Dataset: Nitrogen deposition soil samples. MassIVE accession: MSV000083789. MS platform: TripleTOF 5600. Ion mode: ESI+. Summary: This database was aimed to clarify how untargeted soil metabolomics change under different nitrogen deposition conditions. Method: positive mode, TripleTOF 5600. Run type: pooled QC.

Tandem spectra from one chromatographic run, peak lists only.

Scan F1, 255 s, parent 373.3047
strong (>30%): 268.9926 275.1992 187.1465
medium (5-30%): 275.1816 109.0996 252.9662 46.0669
weak (<5%): 73.0508

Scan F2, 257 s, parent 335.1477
strong (>30%): 84.9598 135.0787 232.0652 215.0821
medium (5-30%): 191.0671 173.0422 133.0607 119.0831 77.0381

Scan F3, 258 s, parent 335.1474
strong (>30%): 335.1452
medium (5-30%): 113.0248 56.9676
weak (<5%): 79.0546

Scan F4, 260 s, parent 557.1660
strong (>30%): 177.0537
medium (5-30%): 145.0257 169.0516 345.0952 149.0722 345.1093
weak (<5%): 109.0322 193.0456

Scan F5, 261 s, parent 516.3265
strong (>30%): 516.3275
medium (5-30%): 400.2449 287.1418 226.1382 384.1621
weak (<5%): 262.1555 238.1476 382.0320

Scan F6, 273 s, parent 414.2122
strong (>30%): 250.1090 368.1116 210.0774 368.2164
medium (5-30%): 350.1961 91.0537 224.0928 223.1276 378.2093 350.2159 315.1954 125.0894 117.0686 369.1027

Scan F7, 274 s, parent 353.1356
strong (>30%): 353.1317 290.2125 270.0241
medium (5-30%): 216.0648 308.2094 293.1821 285.0790 273.1840 93.0704 237.1587 133.1003 179.1086 161.0898 85.0625

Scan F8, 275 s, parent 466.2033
strong (>30%): 297.0780
medium (5-30%): 329.1039 162.0670 385.2378 348.1361 449.2292 205.0474 191.1538 151.0426
weak (<5%): 131.0477 107.0477 102.0425 133.0656 253.0907

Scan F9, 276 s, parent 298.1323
strong (>30%): 252.1312 282.0523 250.1161
medium (5-30%): 266.0204 232.1018 222.1136 109.9887 196.1008 249.9926 84.9607 73.0254 87.0424 166.0534 89.0588

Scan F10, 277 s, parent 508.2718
strong (>30%): 455.2281 508.2673 209.0823 46.0709 420.2277 163.0751 155.0658 147.0361 473.3217 107.0872 423.2327
medium (5-30%): 123.0790 69.0387 490.2787

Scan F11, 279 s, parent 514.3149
strong (>30%): 236.1626
medium (5-30%): 159.1124
weak (<5%): 211.1325 99.0451

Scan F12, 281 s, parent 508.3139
strong (>30%): 455.2710 473.2711
medium (5-30%): 46.0691 155.0661 291.1495 159.0945 308.2047 223.1214 130.0690 306.1908 129.0699 199.0748 121.0633 205.1090

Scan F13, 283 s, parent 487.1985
strong (>30%): 411.1371 487.2000
medium (5-30%): 393.1518 333.1945 161.0612
weak (<5%): 69.0339 119.0859

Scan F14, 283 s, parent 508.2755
strong (>30%): 473.2738 508.2803 455.2814
medium (5-30%): 377.1667 155.0727 46.0670 87.0449

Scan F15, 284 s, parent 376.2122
strong (>30%): 343.0912 300.0594 46.0685 346.0630 318.0621 318.0783 246.0425 361.0959
medium (5-30%): 328.0593 317.0749 315.0843 296.0190 346.0780 330.0591

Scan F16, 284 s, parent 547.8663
strong (>30%): 86.0970 547.8717 502.1726 185.1618 213.1584 397.2879 72.0830 539.8663 539.3463 185.1342 284.2017 496.3572 230.1482 383.2631

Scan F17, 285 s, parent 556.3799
strong (>30%): 547.8557 185.1653 213.1548 517.8694 86.0931 84.0836 397.2720
medium (5-30%): 547.8782 539.3285 539.3452 185.1272 201.1220 72.0815 281.0836

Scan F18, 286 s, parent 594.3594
strong (>30%): 594.3535
medium (5-30%): 566.3309 576.3531 110.0693 225.0955 407.2069 356.0705 355.0763 209.1467 197.1100 333.1998
weak (<5%): 281.0588 209.1381 166.0976

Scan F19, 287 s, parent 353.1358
strong (>30%): 353.1322
medium (5-30%): 273.1783 290.2203 219.0809
weak (<5%): 98.9777 84.9600 147.1012 105.0738 321.0822 40.9633 119.0817

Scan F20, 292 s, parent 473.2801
strong (>30%): 473.2736 130.0639 132.0825
medium (5-30%): 341.1645 455.2747 269.1880 355.1941 261.0497 145.1002 133.0982 455.2549 175.1154

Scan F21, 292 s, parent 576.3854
strong (>30%): 576.3815
medium (5-30%): 364.2292 251.1522 213.1577 223.1566 463.3092 463.2919 435.3069
weak (<5%): 548.3652 178.1336 166.0609 110.0710 227.1794 350.2232

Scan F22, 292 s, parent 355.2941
strong (>30%): 292.2272 275.2035 310.2324
medium (5-30%): 266.9970 95.0884 257.1926 73.0478 91.0540 283.0680 159.1187 135.0822 123.0820 93.0674 67.0597

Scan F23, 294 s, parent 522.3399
strong (>30%): 226.1775 487.2949 149.0223
medium (5-30%): 469.3007 237.0842 223.0941 325.1828 279.1559 244.1752 244.1877 235.1536 209.0773 181.1581 223.0883

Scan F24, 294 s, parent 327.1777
strong (>30%): 327.1742 98.9834
medium (5-30%): 174.9878 77.0416 228.0881 95.0505
weak (<5%): 152.0570 80.9755 95.0835 67.0539

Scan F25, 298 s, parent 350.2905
strong (>30%): 350.2903 258.2410
medium (5-30%): 132.1018 332.2174
weak (<5%): 133.0697 84.9597 179.0758 297.2452 183.1215 134.0679 72.0880 45.0348 70.0640 58.0655

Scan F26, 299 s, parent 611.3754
strong (>30%): 593.3618 356.0725 355.0676 267.0014 379.2321 308.2000
medium (5-30%): 357.0609 593.3903 371.0974 221.0804 267.9939 281.0492 167.1190 283.1592

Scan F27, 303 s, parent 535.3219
strong (>30%): 517.2861 130.0638 499.2617
medium (5-30%): 281.0544 482.2625 185.0857

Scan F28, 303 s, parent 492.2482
strong (>30%): 193.0844 161.0580 291.1039 163.0745 133.0652 351.1210
medium (5-30%): 179.0666 131.0498 105.0671 115.0557 150.0641 199.0740 295.2261 103.0570

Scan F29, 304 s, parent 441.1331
strong (>30%): 397.1411 441.1321
medium (5-30%): 349.1138 348.1059 320.0744 397.1725 322.0839

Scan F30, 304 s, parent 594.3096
strong (>30%): 594.3052
medium (5-30%): 155.0704 549.2484 457.1907 571.2217 69.0374 355.0796 173.0799 291.1432 241.1081
weak (<5%): 463.2152 87.0456 46.0673
